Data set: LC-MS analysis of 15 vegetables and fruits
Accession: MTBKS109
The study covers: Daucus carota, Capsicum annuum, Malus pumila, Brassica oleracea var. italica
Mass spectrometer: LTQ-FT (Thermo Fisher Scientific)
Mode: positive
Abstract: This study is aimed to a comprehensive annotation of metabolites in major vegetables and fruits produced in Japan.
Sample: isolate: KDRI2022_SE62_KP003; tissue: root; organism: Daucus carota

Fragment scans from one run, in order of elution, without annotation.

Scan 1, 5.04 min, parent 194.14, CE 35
59.87 5; 83.86 4; 110.87 6; 125.90 12; 134.99 39; 137.93 30; 150.13 4; 151.92 100; 153.08 3; 164.02 40; 165.02 6; 165.90 3; 177.06 7; 194.18 6

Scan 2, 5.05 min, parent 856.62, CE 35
309.17 18; 365.19 18; 561.92 32; 579.09 26; 729.99 20; 764.13 19; 767.16 18; 773.61 33; 798.47 29; 821.32 21; 833.31 28; 834.92 23; 839.21 100; 847.17 31

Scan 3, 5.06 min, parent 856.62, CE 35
250.10 6; 427.44 27; 605.29 16; 609.19 8; 619.05 100; 635.46 9; 643.17 8; 669.90 15; 732.52 6; 733.83 11; 749.96 6; 766.65 10; 812.24 16; 839.36 6

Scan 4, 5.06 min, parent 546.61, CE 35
243.20 50; 348.96 49; 426.19 53; 458.05 99; 500.86 36; 503.11 40; 509.63 36; 523.27 66; 527.94 100; 528.83 49; 530.22 34; 532.04 50; 532.80 44; 534.43 44

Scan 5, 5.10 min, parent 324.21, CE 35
212.01 3; 268.12 100

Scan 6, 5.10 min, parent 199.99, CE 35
158.89 100; 176.72 4; 181.99 4

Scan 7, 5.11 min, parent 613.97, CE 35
297.24 30; 357.18 57; 524.86 24; 544.66 50; 553.71 49; 554.80 22; 565.70 51; 572.56 14; 581.30 46; 582.57 48; 583.29 45; 596.12 100; 597.22 34; 604.83 75

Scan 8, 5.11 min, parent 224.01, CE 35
168.10 2; 178.12 2; 182.92 100; 195.98 8; 200.91 5; 203.45 2; 206.05 10; 207.12 8; 208.11 11

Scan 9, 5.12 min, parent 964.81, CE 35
904.77 100; 964.65 89

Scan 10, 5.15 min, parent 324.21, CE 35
212.10 2; 268.10 100

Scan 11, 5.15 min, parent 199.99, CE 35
158.86 100; 176.75 4; 182.04 4

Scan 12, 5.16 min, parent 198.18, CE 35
68.88 42; 78.89 26; 80.89 45; 82.88 100; 92.95 43; 94.94 44; 96.99 82; 99.83 32; 106.90 53; 110.96 32; 114.06 27; 121.06 42; 156.96 43; 180.13 31

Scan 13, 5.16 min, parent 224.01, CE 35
168.02 2; 178.04 2; 179.91 2; 182.94 100; 193.95 3; 195.87 2; 200.90 10; 204.15 3; 206.10 10; 207.13 10; 208.00 6; 210.11 3

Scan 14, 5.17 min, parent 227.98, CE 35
186.81 100; 204.68 2; 209.91 6

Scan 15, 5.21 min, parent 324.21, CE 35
212.09 3; 268.13 100

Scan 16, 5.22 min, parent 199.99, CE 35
158.80 100; 176.76 3; 181.78 6

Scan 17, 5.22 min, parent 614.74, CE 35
239.37 14; 327.35 29; 365.93 23; 454.99 19; 505.64 10; 516.95 21; 541.72 21; 545.72 10; 555.50 26; 584.57 100; 587.83 20; 588.60 10; 596.25 19; 614.65 21

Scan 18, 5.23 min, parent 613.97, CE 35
281.94 100; 306.72 32; 307.54 87; 357.08 68; 512.36 36; 514.12 45; 567.35 19; 568.03 74; 570.11 55; 572.71 17; 583.88 59; 595.51 51

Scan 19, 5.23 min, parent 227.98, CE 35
186.80 100; 209.13 3; 210.08 8

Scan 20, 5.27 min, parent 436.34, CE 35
348.85 3; 390.95 100; 394.99 6; 417.87 6

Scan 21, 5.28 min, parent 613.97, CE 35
222.03 37; 355.10 26; 465.89 43; 523.66 97; 537.14 20; 554.79 76; 568.84 100; 572.65 54; 580.18 97; 582.91 31; 583.89 35; 584.57 58; 595.42 54; 613.94 79

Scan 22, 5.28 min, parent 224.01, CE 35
167.97 3; 177.96 4; 178.87 2; 180.03 3; 182.28 5; 182.94 100; 196.18 7; 201.00 3; 204.05 2; 205.49 2; 206.14 7; 207.02 11; 207.88 13

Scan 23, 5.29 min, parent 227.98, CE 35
181.91 2; 186.93 100; 204.84 2; 209.28 2; 210.01 3

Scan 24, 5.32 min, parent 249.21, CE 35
100.86 7; 114.82 36; 116.90 9; 132.90 3; 172.98 100; 174.87 12; 191.01 4; 192.98 4; 203.04 10; 207.03 2; 207.94 3; 220.90 5; 230.93 12

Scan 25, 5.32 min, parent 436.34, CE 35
148.89 7; 260.50 3; 278.80 4; 352.70 7; 390.86 100; 415.78 4; 417.94 3; 419.15 3; 421.28 2

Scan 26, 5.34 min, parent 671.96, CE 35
559.59 31; 569.05 17; 601.43 24; 625.71 100; 644.34 43; 653.96 39; 654.63 71; 656.86 21

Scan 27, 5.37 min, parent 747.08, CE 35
459.82 21; 474.41 47; 684.23 57; 704.71 81; 706.47 100; 728.57 40; 746.72 37

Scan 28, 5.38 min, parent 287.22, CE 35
136.96 13; 149.02 34; 159.13 12; 160.93 15; 163.07 22; 223.03 15; 224.94 17; 245.18 24; 245.95 55; 246.84 13; 259.15 20; 263.78 12; 266.21 11; 269.11 100

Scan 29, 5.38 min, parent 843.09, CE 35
621.14 100; 825.30 92

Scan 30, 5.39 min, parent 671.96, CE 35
490.18 19; 508.37 14; 556.78 20; 596.88 19; 630.81 27; 644.74 12; 648.28 37; 652.29 11; 653.72 100; 654.35 14; 671.58 19

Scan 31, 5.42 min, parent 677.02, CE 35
226.28 100; 618.16 24; 634.57 33; 640.41 15; 650.52 28; 654.41 83; 659.67 88; 660.33 25

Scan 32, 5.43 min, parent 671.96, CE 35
381.12 31; 592.54 10; 625.95 19; 627.71 17; 636.27 23; 638.05 15; 641.35 100; 645.60 52; 653.99 40; 654.79 9

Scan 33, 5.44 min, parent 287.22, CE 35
157.12 19; 189.07 23; 199.07 35; 224.95 19; 227.00 15; 229.07 16; 231.15 15; 241.07 22; 245.23 16; 245.90 36; 259.54 16; 266.45 17; 269.14 100; 274.93 17

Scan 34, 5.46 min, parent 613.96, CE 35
355.48 19; 357.47 56; 485.18 31; 486.67 95; 533.80 33; 551.08 15; 567.39 59; 568.58 100; 569.87 28; 571.89 22; 576.02 73; 586.74 27; 596.04 20

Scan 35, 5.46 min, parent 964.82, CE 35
879.43 100; 890.82 94

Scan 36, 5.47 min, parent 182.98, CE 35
141.79 100; 165.03 3

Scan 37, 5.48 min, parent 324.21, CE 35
213.06 2; 268.16 41; 269.22 100; 307.13 3

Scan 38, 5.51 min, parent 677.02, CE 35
489.04 7; 604.49 8; 607.71 14; 613.47 33; 630.29 17; 631.66 16; 636.07 12; 647.22 16; 656.66 50; 658.91 100

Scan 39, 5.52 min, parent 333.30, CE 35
117.00 37; 140.99 32; 174.89 23; 193.00 100; 198.59 52; 234.90 27; 255.07 16; 256.90 42; 273.09 12; 287.06 21; 291.97 16; 304.42 12; 305.05 20; 315.00 43

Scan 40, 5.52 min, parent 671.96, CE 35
277.08 65; 568.60 75; 607.87 32; 625.62 59; 654.71 100; 671.59 64

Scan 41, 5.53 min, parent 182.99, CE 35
141.79 100; 159.75 2; 164.92 3

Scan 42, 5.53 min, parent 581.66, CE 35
382.89 62; 451.90 53; 491.89 41; 517.05 33; 527.76 62; 535.02 100; 536.10 36; 539.77 50; 544.42 98; 553.06 60; 563.66 82; 564.37 19

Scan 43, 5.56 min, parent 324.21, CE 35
212.11 3; 268.11 100

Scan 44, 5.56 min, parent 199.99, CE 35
158.88 100; 176.74 3; 182.04 5

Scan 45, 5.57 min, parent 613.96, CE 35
269.90 60; 306.30 38; 396.52 69; 410.78 50; 484.07 87; 499.81 100; 551.26 94; 569.37 41; 578.29 35; 586.59 27; 595.11 58; 596.80 68; 610.64 33; 613.88 48

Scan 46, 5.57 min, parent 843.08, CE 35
696.71 64; 747.97 25; 755.14 26; 786.49 13; 800.34 16; 813.12 100

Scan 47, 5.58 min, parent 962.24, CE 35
919.44 100; 944.50 74

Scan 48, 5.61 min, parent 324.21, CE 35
212.08 3; 268.10 100

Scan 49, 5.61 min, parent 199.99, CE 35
158.79 100; 176.79 4; 182.07 4

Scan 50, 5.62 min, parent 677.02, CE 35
217.01 20; 601.74 30; 614.57 29; 635.71 16; 655.94 28; 659.74 100

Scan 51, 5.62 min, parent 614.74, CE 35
277.03 11; 285.78 14; 309.16 21; 418.77 13; 474.86 24; 517.29 43; 550.66 78; 596.36 100; 597.27 35; 599.53 67; 605.83 25

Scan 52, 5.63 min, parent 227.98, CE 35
186.83 100; 204.73 2; 210.07 3

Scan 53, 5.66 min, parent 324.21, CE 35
211.99 3; 268.09 100

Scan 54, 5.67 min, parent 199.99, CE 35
158.80 100; 176.74 2; 181.83 3

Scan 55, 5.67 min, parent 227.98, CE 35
186.92 100; 210.07 4

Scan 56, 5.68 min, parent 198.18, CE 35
68.91 37; 80.85 58; 82.91 100; 92.91 55; 94.98 49; 96.92 96; 99.88 32; 106.86 53; 110.95 30; 114.01 36; 120.97 55; 124.96 27; 128.05 34; 179.97 24

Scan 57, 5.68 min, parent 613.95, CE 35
280.97 22; 356.39 53; 456.20 35; 484.47 17; 577.47 100; 585.27 40

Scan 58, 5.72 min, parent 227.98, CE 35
186.81 100; 209.09 3; 209.90 3

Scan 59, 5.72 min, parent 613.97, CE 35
340.98 23; 414.81 26; 457.18 35; 568.08 17; 573.11 68; 593.02 100; 596.29 97

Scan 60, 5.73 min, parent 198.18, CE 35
68.84 54; 80.90 49; 82.82 95; 92.86 48; 94.95 37; 96.93 100; 99.91 32; 106.93 67; 110.96 39; 113.89 30; 120.92 49; 128.03 29; 156.79 27; 180.04 24

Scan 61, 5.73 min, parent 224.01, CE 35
149.87 2; 177.83 2; 182.74 100; 195.94 4; 200.82 8; 206.05 13; 207.10 13; 207.97 25; 209.88 3; 214.72 2

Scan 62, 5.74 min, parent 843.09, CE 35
629.46 48; 796.42 100; 805.27 18; 823.63 34

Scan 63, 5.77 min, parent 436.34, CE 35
148.67 3; 390.95 100; 391.65 3; 394.80 4; 418.28 3

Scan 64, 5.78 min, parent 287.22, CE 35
123.18 15; 147.04 22; 163.02 15; 174.96 15; 187.03 29; 199.03 19; 206.59 17; 217.31 17; 223.00 15; 224.96 17; 241.02 18; 245.13 36; 245.96 38; 269.26 100

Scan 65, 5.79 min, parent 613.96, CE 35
232.87 32; 287.09 7; 355.15 8; 524.82 23; 572.85 22; 596.59 100; 597.41 7

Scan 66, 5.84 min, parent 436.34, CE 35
148.93 6; 260.75 3; 278.24 2; 390.96 100; 392.77 2

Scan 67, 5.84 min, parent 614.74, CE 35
358.21 7; 463.14 15; 491.48 24; 522.06 100; 524.80 15; 531.11 9; 544.89 14; 567.80 21; 568.80 30; 597.63 29; 614.45 39

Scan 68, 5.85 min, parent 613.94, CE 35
355.23 21; 357.05 76; 416.50 100; 483.23 14; 484.00 27; 523.88 12; 540.23 75; 568.06 52; 596.02 31; 601.73 21; 613.65 34

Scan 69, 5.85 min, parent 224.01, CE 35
165.08 4; 178.06 7; 179.87 2; 182.91 100; 196.09 5; 200.57 10; 204.04 2; 205.93 10; 207.10 18; 208.06 18; 210.04 5

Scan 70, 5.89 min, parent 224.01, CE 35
153.00 4; 178.10 5; 179.99 8; 182.88 100; 195.88 7; 200.83 9; 203.89 2; 205.92 12; 207.14 17; 208.01 27; 210.10 2

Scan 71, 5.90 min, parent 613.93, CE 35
296.96 8; 355.37 18; 495.02 11; 534.75 29; 572.53 22; 577.74 12; 578.95 9; 588.38 16; 590.88 27; 595.92 10; 603.54 7; 609.68 100; 613.78 9

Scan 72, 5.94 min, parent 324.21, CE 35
212.10 3; 213.11 3; 268.12 41; 269.20 100

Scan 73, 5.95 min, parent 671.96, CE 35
430.08 29; 485.38 31; 567.31 71; 577.77 40; 633.60 63; 634.64 86; 635.43 77; 636.12 82; 644.41 67; 651.12 70; 652.99 29; 653.77 100

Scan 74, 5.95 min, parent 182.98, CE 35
141.79 100; 164.93 3

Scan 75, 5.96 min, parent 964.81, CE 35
660.88 22; 965.18 100

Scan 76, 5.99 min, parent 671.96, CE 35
562.66 90; 612.90 27; 636.84 16; 646.43 21; 653.59 69; 654.74 100

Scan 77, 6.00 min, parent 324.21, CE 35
213.04 4; 268.14 33; 269.15 100; 306.95 4

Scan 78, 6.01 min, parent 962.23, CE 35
799.61 28; 945.31 100

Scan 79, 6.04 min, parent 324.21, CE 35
212.01 3; 268.13 100

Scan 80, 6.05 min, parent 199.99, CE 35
158.82 100; 176.84 2; 182.04 3

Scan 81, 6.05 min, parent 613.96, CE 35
355.13 19; 357.87 28; 361.03 40; 546.69 23; 567.95 36; 569.06 40; 570.22 26; 571.53 62; 572.93 17; 590.68 46; 595.51 89; 604.16 25; 609.82 100; 614.32 42

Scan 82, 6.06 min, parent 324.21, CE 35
213.16 3; 268.13 34; 269.24 100; 307.01 3

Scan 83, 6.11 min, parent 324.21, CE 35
212.00 3; 268.14 100

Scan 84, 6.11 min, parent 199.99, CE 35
158.79 100; 181.98 3

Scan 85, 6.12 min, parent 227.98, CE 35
186.86 100; 210.10 4

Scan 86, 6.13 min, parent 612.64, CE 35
191.05 73; 281.51 100; 356.02 80; 357.27 16; 521.78 25; 548.65 48; 566.64 31; 594.62 29; 595.96 43; 599.77 84; 612.73 90

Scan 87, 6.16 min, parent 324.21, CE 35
212.04 3; 268.15 100

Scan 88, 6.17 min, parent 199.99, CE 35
158.88 100; 181.92 3

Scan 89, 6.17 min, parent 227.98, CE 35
186.84 100; 205.13 2; 210.06 3

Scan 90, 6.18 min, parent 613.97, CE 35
282.14 27; 358.11 47; 536.95 55; 567.82 77; 572.72 33; 595.70 100; 596.74 42; 614.24 23

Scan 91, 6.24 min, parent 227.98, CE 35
186.83 100; 209.21 3; 210.10 3
